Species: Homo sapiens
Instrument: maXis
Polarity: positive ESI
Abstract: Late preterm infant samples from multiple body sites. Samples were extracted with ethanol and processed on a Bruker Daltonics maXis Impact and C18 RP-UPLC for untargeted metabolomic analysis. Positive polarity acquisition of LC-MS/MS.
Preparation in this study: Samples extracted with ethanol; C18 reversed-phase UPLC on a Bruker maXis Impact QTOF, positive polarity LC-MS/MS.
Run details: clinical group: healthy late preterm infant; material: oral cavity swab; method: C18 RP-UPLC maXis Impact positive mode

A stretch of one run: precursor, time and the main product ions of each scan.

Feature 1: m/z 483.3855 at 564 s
165.1282  73, 264.2656  34, 480.3778  60, 481.2634  62, 481.3028  68, 481.3775  100, 483.3857  999

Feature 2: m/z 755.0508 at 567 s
99.0815  242, 115.0766  293, 117.0919  999, 157.1057  439, 157.1228  357, 175.1344  804, 184.0754  446, 186.1261  553, 233.1772  547, 331.2112  302, 389.2537  758, 447.2969  959, 505.3381  936, 506.3425  257, 563.3809  701, 564.3873  240, 621.4227  611, 622.4288  243, 679.4666  649, 680.4722  231, 737.5100  488, 753.4946  979

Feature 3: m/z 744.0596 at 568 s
99.0815  250, 108.0871  198, 115.0769  679, 117.0922  999, 157.1056  264, 157.1242  424, 175.1346  754, 186.1255  240, 233.1770  410, 313.2020  280, 331.2122  310, 371.2447  175, 387.2366  162, 389.2548  586, 447.2966  694, 503.3240  176, 505.3404  575, 563.3823  522, 621.4232  415, 679.4665  443, 737.5119  324, 738.5157  184

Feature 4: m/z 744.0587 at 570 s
87.0455  169, 99.0817  231, 115.0768  999, 117.0923  612, 157.1036  180, 157.1235  280, 175.1341  490, 233.1781  264, 331.2115  192, 371.2449  169, 387.2405  266, 389.2549  375, 445.2827  228, 447.2961  465, 503.3217  207, 505.3394  393, 561.3669  238, 563.3844  385, 621.4241  308, 679.4679  312, 737.5106  180, 742.5057  601

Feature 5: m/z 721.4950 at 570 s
117.0924  138, 184.0744  135, 186.1258  112, 351.2283  106, 371.2448  126, 380.2482  168, 389.2545  174, 409.2711  262, 409.7742  105, 438.2932  250, 438.7941  157, 447.2987  165, 467.3121  230, 496.3363  236, 505.3398  115, 525.3605  145, 533.3832  99, 554.3771  138, 621.4205  145, 679.4688  122, 719.5071  263, 721.4960  999

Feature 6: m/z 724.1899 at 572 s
87.0449  273, 115.0765  225, 117.0920  451, 157.1040  263, 157.1225  222, 175.1341  442, 186.1252  272, 227.1298  356, 409.2718  240, 438.2924  416, 447.2966  491, 467.3139  367, 496.3447  290, 505.3384  265, 525.3623  257, 563.3776  226, 621.4262  309, 679.4644  329, 720.4900  441, 720.9884  764, 721.4956  999, 722.5165  475

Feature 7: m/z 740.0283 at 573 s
87.0457  999, 99.0828  286, 115.0762  362, 117.0919  748, 157.1250  211, 171.1391  210, 175.1325  565, 200.1225  383, 203.1283  477, 233.1773  250, 261.1680  244, 389.2550  273, 417.2480  338, 505.3377  386, 533.3342  280, 621.4223  410, 679.4698  330, 719.5076  351, 736.5066  377, 737.5113  721, 737.5604  588, 738.5060  339

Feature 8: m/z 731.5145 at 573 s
87.0459  999, 99.0821  317, 108.0858  187, 115.0772  210, 117.0920  683, 145.0867  197, 157.1238  276, 175.1340  351, 184.0752  668, 203.1318  304, 233.1773  182, 319.2177  148, 341.1992  199, 399.2407  153, 417.2490  422, 475.2919  362, 533.3387  246, 563.3845  136, 591.3796  178, 679.4597  136, 728.5190  347, 729.5078  767

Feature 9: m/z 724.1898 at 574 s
87.0455  399, 115.0764  295, 117.0919  554, 157.1269  292, 175.1349  437, 233.1746  255, 313.1998  306, 409.2737  422, 438.2923  458, 447.2959  370, 467.3139  470, 496.3374  366, 496.8352  261, 505.3391  403, 525.3604  354, 563.3892  294, 621.4233  362, 679.4721  377, 720.5085  317, 720.9913  498, 721.5206  999, 722.5364  422

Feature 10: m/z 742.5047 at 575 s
87.0459  94, 99.0821  19, 115.0759  38, 117.0921  31, 157.1227  18, 175.1338  25, 200.1251  36, 389.2511  22, 417.2483  25, 447.2944  21, 505.3394  20, 533.3348  21, 563.3828  26, 621.4170  24, 679.4684  26, 719.4952  21, 720.5056  17, 737.5090  21, 739.5157  20, 739.5653  27, 740.5749  21, 742.5038  999

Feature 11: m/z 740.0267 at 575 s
87.0454  999, 99.0819  387, 117.0922  323, 157.1232  430, 175.1351  576, 184.0747  223, 200.1249  385, 203.1293  301, 233.1777  212, 389.2563  272, 417.2466  249, 447.2953  290, 475.2929  397, 505.3386  298, 563.3776  290, 621.4229  245, 679.4645  250, 719.5098  379, 737.4624  311, 737.5097  804, 737.5655  535, 738.5168  330

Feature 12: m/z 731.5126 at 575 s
87.0460  999, 99.0823  166, 115.0754  189, 117.0919  319, 157.1234  404, 175.1333  179, 184.0769  932, 200.1226  132, 203.1280  237, 233.1763  177, 341.1967  233, 359.2041  279, 401.2337  146, 417.2474  351, 475.2921  363, 476.2925  140, 533.3357  203, 591.3817  176, 679.4652  193, 728.5101  206, 729.4379  229, 729.5151  440

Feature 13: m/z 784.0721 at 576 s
99.0820  217, 115.0767  237, 117.0925  999, 157.1056  277, 157.1232  306, 175.1339  815, 184.0748  776, 186.1251  371, 215.1469  246, 233.1769  405, 331.2114  222, 389.2551  712, 447.2969  867, 505.3390  640, 563.3824  759, 564.3864  206, 621.4238  657, 622.4274  192, 679.4684  499, 680.4698  193, 737.5092  342, 780.4631  306

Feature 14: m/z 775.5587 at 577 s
87.0450  147, 99.0813  254, 108.0873  197, 115.0766  413, 117.0920  999, 157.1052  295, 157.1238  374, 175.1346  822, 184.0744  158, 186.1257  302, 233.1778  413, 313.2014  249, 331.2108  210, 389.2534  510, 447.2971  609, 503.3220  148, 505.3384  640, 506.3448  193, 563.3816  414, 621.4236  447, 679.4671  371, 737.5115  261

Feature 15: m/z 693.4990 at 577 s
108.0889  43, 161.1084  42, 165.0898  44, 171.1398  52, 211.0956  92, 227.1269  50, 262.2566  53, 397.2936  51, 407.2434  48, 409.2211  113, 505.3932  67, 533.3769  44, 675.6096  44, 690.4767  136, 691.5110  478, 693.5026  999

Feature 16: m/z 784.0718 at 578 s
99.0821  256, 115.0762  346, 117.0925  999, 157.1057  457, 157.1234  386, 175.1345  847, 184.0751  575, 186.1256  609, 215.1461  316, 233.1762  568, 313.2015  274, 331.2121  265, 389.2535  751, 447.2966  963, 505.3396  851, 506.3439  280, 563.3823  716, 621.4221  726, 622.4290  273, 679.4661  632, 680.4713  249, 737.5102  499

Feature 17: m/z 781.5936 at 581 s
99.0818  336, 115.0765  559, 117.0922  999, 157.1054  471, 157.1222  385, 175.1347  843, 184.0752  407, 186.1257  447, 215.1466  220, 233.1771  420, 313.2007  239, 331.2125  314, 389.2541  738, 447.2975  854, 505.3392  950, 506.3415  215, 563.3821  767, 564.3856  235, 621.4250  661, 622.4296  224, 679.4678  602, 737.5066  455

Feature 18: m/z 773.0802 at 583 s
87.0462  84, 99.0817  134, 115.0764  332, 117.0923  391, 157.1072  100, 157.1236  150, 175.1348  344, 186.1252  87, 233.1761  194, 313.2034  90, 387.2379  134, 389.2535  252, 445.2798  175, 447.2969  342, 503.3237  118, 505.3394  253, 563.3820  219, 619.4124  84, 621.4244  193, 679.4660  204, 737.5091  115, 771.5250  999

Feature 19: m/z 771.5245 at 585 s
87.0458  70, 99.0803  33, 115.0766  71, 117.0916  61, 157.1236  42, 175.1343  59, 200.1225  35, 203.1279  21, 387.2390  31, 389.2523  37, 417.2497  45, 447.2962  46, 475.2927  26, 503.3233  23, 505.3392  37, 533.3312  21, 563.3797  53, 621.4253  37, 679.4625  34, 737.5070  37, 768.5147  38, 771.5243  999

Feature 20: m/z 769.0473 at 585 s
87.0456  820, 99.0824  303, 115.0770  416, 117.0919  475, 157.1245  463, 175.1338  445, 184.0752  284, 200.1237  536, 203.1297  399, 233.1765  258, 359.2039  198, 389.2526  230, 417.2509  316, 447.2975  234, 475.2921  233, 533.3293  252, 563.3808  259, 621.4177  292, 679.4655  316, 737.5070  240, 749.0312  200, 767.5150  999

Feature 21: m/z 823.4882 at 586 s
309.0283  7, 355.0307  21, 356.0359  12, 357.0402  6, 505.3948  7, 637.2912  7, 693.3536  14, 694.3545  11, 767.4269  54, 768.4268  24, 769.4387  6, 819.5029  22, 819.6184  12, 820.5128  36, 821.4756  35, 823.4897  999

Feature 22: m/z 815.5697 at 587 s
117.0928  64, 157.1040  27, 157.1234  20, 175.1339  49, 184.0751  23, 186.1257  47, 233.1778  30, 355.0307  37, 365.1377  21, 389.2528  54, 447.2957  61, 505.3395  59, 563.3809  66, 621.4242  52, 634.5800  65, 635.5840  22, 652.5957  22, 679.4704  43, 737.5071  36, 738.5131  20, 795.5519  21, 815.5702  999

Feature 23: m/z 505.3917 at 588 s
262.2558  34, 502.3608  37, 503.3615  44, 503.4104  33, 505.3912  999

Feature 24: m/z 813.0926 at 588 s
99.0816  295, 115.0757  337, 117.0922  999, 157.1061  367, 157.1227  457, 175.1344  896, 184.0738  267, 186.1255  696, 215.1473  333, 233.1770  532, 331.2132  338, 389.2528  730, 447.2957  900, 505.3386  772, 563.3817  870, 621.4224  798, 622.4269  275, 634.5844  311, 679.4647  731, 737.5073  556, 795.5530  418, 811.5380  466

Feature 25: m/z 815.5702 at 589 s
117.0921  59, 157.1053  29, 157.1229  27, 175.1344  51, 186.1260  39, 215.1482  21, 233.1769  27, 331.2125  21, 389.2536  53, 447.2964  75, 505.3372  64, 506.3415  20, 563.3815  54, 564.3801  18, 621.4242  61, 622.4266  21, 679.4661  54, 680.4703  19, 737.5087  40, 738.5141  17, 795.5511  24, 815.5696  999

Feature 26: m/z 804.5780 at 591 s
99.0816  265, 108.0873  206, 115.0768  459, 117.0922  999, 157.1053  352, 157.1233  522, 175.1343  966, 186.1253  381, 233.1763  578, 313.1988  272, 331.2111  268, 389.2539  658, 445.2793  202, 447.2960  811, 505.3387  726, 563.3802  522, 564.3844  199, 621.4228  571, 622.4274  200, 679.4651  520, 737.5098  392, 795.5488  319

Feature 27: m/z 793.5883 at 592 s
87.0456  356, 99.0820  396, 101.0978  102, 108.0874  728, 115.0768  486, 117.0922  999, 137.1076  389, 157.1237  525, 159.1378  66, 166.1288  230, 175.1348  898, 176.1365  106, 204.1544  70, 215.1649  92, 233.1769  349, 234.1808  81, 291.2199  138, 309.2274  74, 367.2704  117, 425.3153  99, 483.3565  67, 790.4965  93

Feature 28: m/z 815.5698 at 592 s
99.0822  19, 117.0922  54, 157.1053  29, 157.1232  23, 175.1345  34, 186.1254  35, 215.1476  16, 233.1764  20, 313.2002  19, 331.2117  19, 389.2539  47, 447.2963  66, 505.3388  65, 563.3807  57, 564.3843  16, 621.4232  55, 622.4286  18, 679.4668  52, 680.4695  19, 737.5079  39, 795.5505  28, 815.5699  999

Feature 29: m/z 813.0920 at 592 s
99.0823  327, 115.0764  392, 117.0923  929, 157.1051  445, 157.1232  520, 175.1346  719, 186.1256  473, 215.1468  294, 233.1764  579, 313.2017  259, 389.2535  760, 447.2971  999, 505.3397  913, 563.3815  793, 564.3846  295, 621.4228  764, 622.4267  289, 679.4660  816, 680.4693  296, 737.5084  607, 738.5128  294, 795.5504  447

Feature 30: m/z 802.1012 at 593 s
99.0808  259, 115.0767  539, 117.0924  999, 157.1065  276, 157.1239  413, 175.1340  786, 186.1252  278, 233.1761  458, 313.2021  193, 331.2116  204, 371.2424  189, 389.2543  628, 445.2808  206, 447.2956  752, 503.3238  188, 505.3374  614, 563.3802  576, 621.4222  486, 679.4674  508, 737.5057  373, 795.5483  278, 800.5451  670

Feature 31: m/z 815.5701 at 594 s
99.0819  17, 117.0922  41, 157.1045  28, 157.1242  17, 175.1343  37, 186.1255  32, 215.1464  16, 233.1763  24, 313.2008  15, 331.2120  16, 389.2537  48, 447.2966  61, 505.3384  60, 563.3820  58, 621.4231  53, 622.4276  16, 679.4656  47, 680.4690  19, 737.5073  41, 795.5504  29, 796.5531  16, 815.5695  999

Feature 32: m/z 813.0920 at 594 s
99.0812  265, 115.0763  399, 117.0920  999, 157.1054  403, 157.1223  485, 175.1343  831, 186.1250  587, 215.1458  293, 233.1758  427, 313.2019  250, 389.2545  793, 447.2968  959, 448.3023  241, 505.3385  915, 563.3793  805, 564.3842  262, 621.4219  790, 679.4655  688, 680.4702  245, 737.5074  540, 738.5134  259, 795.5519  425

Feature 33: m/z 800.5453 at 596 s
87.0458  73, 99.0811  45, 115.0760  109, 117.0923  152, 157.1067  54, 157.1223  61, 175.1346  108, 186.1247  46, 233.1764  76, 389.2535  85, 445.2795  36, 447.2968  114, 505.3392  98, 563.3814  80, 621.4219  70, 679.4622  83, 737.5124  69, 738.5112  37, 795.5552  70, 796.5577  34, 797.5252  65, 800.5462  999

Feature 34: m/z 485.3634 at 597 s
111.0420  21, 200.2071  23, 201.0474  28, 201.0896  702, 202.0929  74, 219.1027  25, 466.4711  24, 482.3885  24, 485.3640  999

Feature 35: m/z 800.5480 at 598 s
87.0455  45, 99.0816  46, 115.0755  47, 117.0911  81, 157.1088  32, 157.1236  57, 175.1359  42, 200.1241  33, 233.1752  34, 389.2551  52, 417.2466  37, 447.2983  63, 475.2937  46, 505.3389  53, 563.3813  64, 621.4224  66, 679.4634  60, 737.5135  37, 795.5554  40, 797.5248  67, 798.5328  42, 800.5458  999

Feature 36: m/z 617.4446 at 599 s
289.9431  41, 290.9315  33, 329.9629  31, 331.9576  74, 333.1707  34, 333.9488  36, 351.9607  43, 353.9566  40, 363.2137  30, 373.9644  33, 393.9733  167, 411.3673  59, 413.9789  103, 415.9756  120, 455.9890  129, 457.9844  40, 475.9973  154, 477.9917  279, 540.0098  752, 558.0192  263, 615.4323  67, 617.4437  999

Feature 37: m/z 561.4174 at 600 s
157.1028  6, 249.1143  8, 262.2560  13, 275.1270  71, 276.1297  6, 277.1430  9, 279.1626  11, 282.2767  5, 303.1940  13, 310.3171  13, 325.1972  8, 337.1080  7, 389.2486  8, 447.2992  9, 501.3956  7, 558.4337  6, 559.4019  38, 561.4166  999

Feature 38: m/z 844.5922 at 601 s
99.0823  28, 117.0918  54, 157.1048  29, 157.1235  31, 175.1343  56, 186.1257  47, 215.1460  24, 233.1767  23, 331.2122  28, 389.2546  54, 447.2961  78, 505.3397  62, 563.3800  68, 564.3840  25, 621.4216  68, 622.4258  23, 679.4641  54, 680.4695  21, 737.5081  45, 738.5110  21, 795.5519  36, 844.5906  999

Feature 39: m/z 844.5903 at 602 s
99.0824  26, 115.0767  21, 117.0921  55, 157.1058  29, 157.1225  31, 175.1338  51, 186.1256  42, 215.1456  23, 233.1765  25, 331.2123  18, 389.2528  57, 447.2961  69, 505.3390  70, 563.3795  60, 564.3839  18, 621.4235  63, 622.4272  26, 679.4684  57, 680.4695  24, 737.5078  49, 795.5497  39, 844.5916  999

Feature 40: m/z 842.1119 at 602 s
99.0815  364, 115.0766  324, 117.0920  999, 157.1057  402, 157.1233  457, 175.1342  779, 186.1259  546, 215.1468  276, 233.1764  591, 389.2539  640, 447.2957  814, 505.3375  805, 506.3421  248, 563.3798  833, 564.3832  252, 621.4243  873, 622.4277  299, 679.4648  696, 680.4715  283, 737.5067  551, 738.5121  260, 795.5497  445

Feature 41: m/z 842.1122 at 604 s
99.0819  393, 115.0759  360, 117.0922  975, 157.1052  490, 157.1230  553, 175.1341  995, 186.1259  580, 233.1761  610, 331.2115  317, 389.2538  832, 447.2957  999, 448.2988  253, 505.3379  919, 563.3806  922, 564.3832  297, 621.4231  947, 622.4266  308, 679.4645  800, 680.4683  302, 737.5074  749, 738.5120  283, 795.5492  509

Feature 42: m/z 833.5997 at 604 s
87.0458  213, 99.0815  262, 115.0764  457, 117.0921  999, 157.1056  362, 157.1232  483, 175.1341  890, 186.1261  354, 233.1766  480, 313.2005  188, 331.2105  205, 389.2527  582, 447.2962  649, 505.3381  610, 563.3798  507, 564.3854  187, 621.4249  550, 679.4663  537, 737.5084  418, 738.5085  201, 795.5489  320, 830.0665  209

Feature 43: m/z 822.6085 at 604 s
87.0454  374, 99.0816  255, 101.0970  81, 108.0871  647, 115.0765  445, 117.0923  999, 118.0946  71, 137.1076  286, 157.1232  481, 159.1395  84, 166.1291  196, 175.1345  924, 176.1371  91, 195.1490  79, 204.1554  71, 233.1760  329, 251.1855  66, 291.2183  126, 309.2301  62, 367.2701  110, 425.3146  100, 819.5025  72

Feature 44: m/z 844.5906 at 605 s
99.0818  20, 115.0762  18, 117.0919  51, 157.1051  31, 157.1232  26, 175.1341  41, 186.1256  37, 215.1465  19, 233.1757  24, 389.2529  53, 447.2957  67, 505.3392  62, 563.3810  66, 564.3834  23, 621.4242  63, 622.4268  19, 679.4658  54, 680.4689  21, 737.5076  52, 738.5136  19, 795.5518  39, 844.5905  999

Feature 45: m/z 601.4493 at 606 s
317.1744  999, 318.1777  179, 599.4348  39, 601.4477  343

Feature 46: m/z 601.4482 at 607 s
317.1740  999, 318.1773  182, 601.4482  310

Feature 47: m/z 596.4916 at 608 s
111.0810  45, 125.0972  103, 133.1018  62, 139.0766  103, 139.1117  52, 149.0968  119, 151.0776  56, 151.1125  164, 153.0919  155, 167.1078  317, 169.0868  92, 177.0942  47, 183.1037  75, 195.1027  622, 196.1064  72, 259.1716  73, 277.1816  204, 295.1909  176, 315.1593  89, 317.1738  999, 411.3643  515, 412.3711  105

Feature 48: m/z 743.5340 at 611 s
117.0928  715, 157.1238  450, 175.1343  633, 380.2507  524, 389.2541  482, 409.2693  519, 438.2900  914, 438.7970  476, 447.2917  891, 467.3140  666, 496.3334  714, 496.8407  463, 505.3369  771, 525.3575  551, 554.3752  496, 563.3781  575, 566.5562  765, 621.4240  702, 679.4675  888, 737.5125  999, 741.5372  521, 743.5377  504

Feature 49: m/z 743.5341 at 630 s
115.0752  420, 117.0909  927, 133.0879  400, 157.1234  466, 175.1352  999, 177.1134  342, 215.1477  359, 232.1085  313, 380.2507  503, 389.2590  390, 409.2732  555, 438.2966  424, 447.2988  542, 467.3100  612, 485.2858  318, 496.3324  599, 505.3426  422, 563.3844  418, 612.4155  309, 679.4569  544, 737.5049  603, 741.5508  727

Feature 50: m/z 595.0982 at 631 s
87.0447  654, 99.0809  412, 108.0871  999, 115.0767  469, 117.0920  963, 137.1080  463, 142.9392  331, 157.1234  553, 166.1287  255, 175.1338  781, 186.1235  175, 195.1497  151, 233.1755  412, 291.2207  145, 313.1990  135, 331.2124  234, 371.2447  156, 389.2518  470, 447.2954  600, 505.3380  395, 506.3420  150, 563.3787  365

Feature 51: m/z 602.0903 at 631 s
117.0920  726, 157.1044  280, 157.1232  294, 175.1338  591, 186.1270  281, 313.1997  357, 319.1912  437, 331.2122  277, 351.2259  339, 371.2426  291, 380.2480  386, 389.2520  915, 409.2701  698, 438.2917  574, 438.7892  317, 447.2935  999, 448.2970  280, 467.3112  465, 467.8149  375, 496.3333  310, 505.3342  495, 563.3782  434

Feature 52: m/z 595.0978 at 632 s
87.0457  481, 99.0804  382, 108.0874  999, 115.0747  301, 117.0918  684, 118.0957  101, 137.1075  235, 142.9397  287, 157.1254  358, 159.1400  110, 166.1300  148, 175.1340  539, 233.1761  417, 313.2000  186, 331.2095  126, 371.2438  126, 389.2522  350, 447.2968  522, 448.2990  119, 505.3372  347, 506.3441  89, 563.3801  266

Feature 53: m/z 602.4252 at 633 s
115.0759  282, 117.0921  579, 157.1018  311, 175.1342  362, 186.1236  259, 313.2023  361, 319.1909  339, 331.2092  327, 351.2250  266, 380.2492  617, 380.7505  312, 389.2510  925, 409.2690  654, 409.7713  261, 438.2892  465, 447.2944  999, 448.3008  278, 467.3115  407, 496.3341  443, 505.3363  585, 525.3541  331, 563.3768  471

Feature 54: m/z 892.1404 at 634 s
99.0818  162, 108.0870  158, 115.0761  273, 117.0917  999, 157.1043  278, 157.1230  394, 175.1341  715, 186.1251  295, 233.1761  379, 291.2183  146, 389.2516  336, 447.2949  424, 505.3374  411, 506.3402  147, 563.3794  440, 621.4225  378, 622.4247  150, 679.4627  439, 737.5078  370, 738.5145  173, 795.5476  272, 853.5889  175

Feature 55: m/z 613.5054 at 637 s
87.0452  95, 99.0812  143, 108.0874  217, 115.0766  239, 117.0920  282, 157.1234  172, 175.0693  102, 175.1324  107, 203.0912  132, 232.1137  190, 249.0633  107, 299.1616  229, 333.2072  100, 389.2588  99, 447.2958  241, 505.3295  110, 563.3797  110, 609.7494  94, 610.0889  552, 610.4219  295, 611.4736  386, 613.5038  999

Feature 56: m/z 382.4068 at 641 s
102.0911  65, 147.1186  61, 382.4060  999

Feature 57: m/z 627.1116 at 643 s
117.0912  77, 155.0791  80, 174.0732  140, 175.0711  57, 175.1337  61, 203.0944  140, 231.1133  78, 232.1132  118, 249.0591  61, 261.1334  101, 307.1031  55, 317.1745  167, 345.2038  61, 380.2465  70, 389.2535  89, 447.3003  99, 542.0182  101, 621.4229  58, 623.0287  75, 624.0366  999, 625.0368  168, 625.5045  564

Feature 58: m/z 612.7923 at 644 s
81.0319  118, 87.0458  578, 99.0812  313, 101.0977  165, 108.0871  999, 115.0756  487, 117.0917  915, 137.1084  513, 157.1229  534, 166.1289  285, 175.1348  722, 195.1489  168, 233.1757  340, 331.2089  264, 389.2527  326, 390.2602  111, 411.3614  138, 445.2781  112, 447.2952  599, 487.3264  150, 505.3398  423, 563.3809  327

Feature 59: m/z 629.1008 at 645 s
117.0919  56, 155.0816  40, 174.0729  73, 175.0712  37, 175.1347  47, 203.0943  50, 232.1150  70, 261.1378  46, 313.1999  46, 351.2269  37, 380.2483  53, 389.2531  74, 409.2705  57, 438.2927  59, 447.2944  122, 467.3156  55, 505.3375  95, 563.3788  76, 621.4241  96, 625.5023  44, 626.5096  54, 629.1001  999

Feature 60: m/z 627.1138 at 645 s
117.0914  324, 174.0733  313, 175.1339  246, 203.0951  239, 232.1144  245, 261.1361  175, 313.2013  209, 351.2275  194, 380.2487  200, 389.2524  414, 409.2712  260, 438.2915  338, 447.2954  475, 467.3121  210, 496.3307  155, 505.3388  374, 563.3805  351, 621.4222  346, 622.4224  160, 623.0341  144, 624.0368  999, 625.5037  638

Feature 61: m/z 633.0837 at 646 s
174.0725  409, 175.0701  209, 203.0941  281, 204.0928  220, 209.0343  193, 232.1144  297, 247.0483  237, 249.0632  343, 307.1045  267, 319.1878  246, 365.1486  207, 423.1902  249, 481.2307  190, 505.3377  289, 539.2734  218, 563.3817  339, 597.3204  243, 621.4207  371, 629.4339  999, 629.7688  965, 630.1060  541, 631.4910  311

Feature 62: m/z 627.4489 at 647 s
117.0923  446, 157.1043  259, 174.0731  304, 175.1326  268, 186.1247  276, 203.0940  253, 232.1152  393, 249.0647  270, 313.2015  274, 380.2507  266, 389.2522  567, 409.2693  373, 438.2924  400, 438.7943  256, 447.2944  641, 467.3132  402, 496.3326  322, 505.3361  477, 563.3794  462, 621.4233  447, 624.0388  999, 625.5018  250

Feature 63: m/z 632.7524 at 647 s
174.0734  156, 175.0712  100, 203.0956  110, 207.0178  74, 209.0324  71, 232.1159  142, 247.0495  76, 249.0618  93, 307.1055  117, 319.1876  146, 365.1513  79, 423.1925  80, 447.2939  84, 505.3353  93, 539.2725  72, 563.3824  142, 621.4219  97, 629.0983  510, 629.4340  999, 629.7695  523, 630.1044  192, 630.4332  75
